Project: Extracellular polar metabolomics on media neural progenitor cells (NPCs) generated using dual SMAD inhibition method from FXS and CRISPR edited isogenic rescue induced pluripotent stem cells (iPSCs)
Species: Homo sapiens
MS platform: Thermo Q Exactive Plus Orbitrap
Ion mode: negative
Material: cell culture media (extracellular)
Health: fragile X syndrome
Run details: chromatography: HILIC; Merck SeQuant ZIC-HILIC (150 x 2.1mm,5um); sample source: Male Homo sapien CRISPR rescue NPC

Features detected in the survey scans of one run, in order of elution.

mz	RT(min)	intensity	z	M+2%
179.034	1.02	6.3e4	-	-
235.953	1.02	6.3e4	-	-
94.982	1.02	6.1e4	-	-
157.013	1.05	6.4e4	-	-
121.059	1.12	7.5e4	-	-
117.045	1.14	1.0e5	-	-
125.071	1.14	8.2e4	-	-
106.043	1.14	7.7e4	-	-
149.071	1.14	7.4e4	-	-
164.065	1.14	7.3e4	-	-
175.025	1.14	6.5e4	-	-
109.003	1.17	6.6e5	-	-
178.073	1.17	8.4e4	-	-
99.924	1.17	8.3e4	-	-
185.154	1.17	6.2e4	-	-
126.027	1.19	7.5e4	-	-
174.041	1.19	6.7e4	-	-
139.061	1.19	6.5e4	-	-
168.040	1.19	6.5e4	-	-
187.098	1.19	6.4e4	-	-
155.045	1.19	6.4e4	-	-
116.958	1.19	5.9e4	-	-
123.030	1.21	8.5e4	-	-
139.014	1.21	7.3e4	-	-
168.049	1.21	6.8e4	-	-
192.077	1.21	6.6e4	-	-
180.041	1.21	6.1e4	-	-
204.052	1.21	5.8e4	-	-
76.003	1.24	3.4e5	-	-
137.046	1.24	1.1e5	-	-
115.029	1.24	9.5e4	-	-
79.029	1.24	9.3e4	-	-
126.030	1.24	8.7e4	-	-
73.016	1.24	7.5e4	-	-
122.054	1.24	7.2e4	-	-
157.086	1.24	6.3e4	-	-
149.054	1.24	6.0e4	-	-
134.054	1.24	5.8e4	-	-
199.073	1.26	1.3e5	-	-
212.057	1.26	1.2e5	-	-
201.089	1.26	1.0e5	-	-
84.019	1.26	9.6e4	-	-
172.051	1.26	8.9e4	-	-
218.104	1.26	8.5e4	-	-
154.061	1.26	8.4e4	-	-
160.070	1.26	7.4e4	-	-
215.093	1.26	7.2e4	-	-
146.046	1.26	7.0e4	-	-
216.052	1.26	6.3e4	-	-
189.089	1.26	6.2e4	-	-
84.044	1.26	6.0e4	-	-
180.077	1.29	9.7e4	-	-
158.054	1.29	8.6e4	-	-
197.083	1.29	8.5e4	-	-
90.026	1.29	7.6e4	-	-
106.036	1.29	7.3e4	-	-
154.983	1.29	7.1e4	-	-
167.045	1.29	6.2e4	-	-
125.071	1.31	7.1e4	-	-
94.982	1.31	6.4e4	-	-
164.065	1.31	5.8e4	-	-
187.073	1.33	1.1e5	-	-
131.043	1.33	8.3e4	-	-
157.013	1.33	5.8e4	-	-
90.970	1.33	5.6e4	-	-
163.050	1.38	6.7e4	-	-
181.051	1.38	6.6e4	-	-
138.055	1.38	5.8e4	-	-
139.039	1.43	7.2e4	-	-
118.926	1.43	6.0e4	-	-
165.018	1.48	5.7e4	-	-
150.041	1.50	9.4e4	-	-
154.983	1.50	8.6e4	-	-
215.093	1.50	8.6e4	-	-
168.049	1.50	6.3e4	-	-
154.050	1.50	6.3e4	-	-
153.066	1.50	5.7e4	-	-
97.003	1.53	1.4e5	-	-
201.089	1.53	9.8e4	-	-
149.082	1.53	8.0e4	-	-
79.029	1.53	7.9e4	-	-
95.060	1.53	7.8e4	-	-
187.081	1.53	7.8e4	-	-
137.054	1.53	7.6e4	-	-
155.045	1.53	7.6e4	-	-
167.045	1.53	7.0e4	-	-
179.034	1.53	6.7e4	-	-
122.054	1.53	6.7e4	-	-
127.039	1.53	6.6e4	-	-
94.982	1.53	6.5e4	-	-
151.070	1.53	6.5e4	-	-
197.082	1.53	6.3e4	-	-
149.054	1.53	6.1e4	-	-
215.068	1.53	5.9e4	-	-
176.093	1.53	5.8e4	-	-
94.040	1.55	1.3e5	-	-
84.027	1.55	1.3e5	-	-
174.041	1.55	7.2e4	-	-
149.071	1.55	7.0e4	-	-
160.070	1.55	6.1e4	-	-
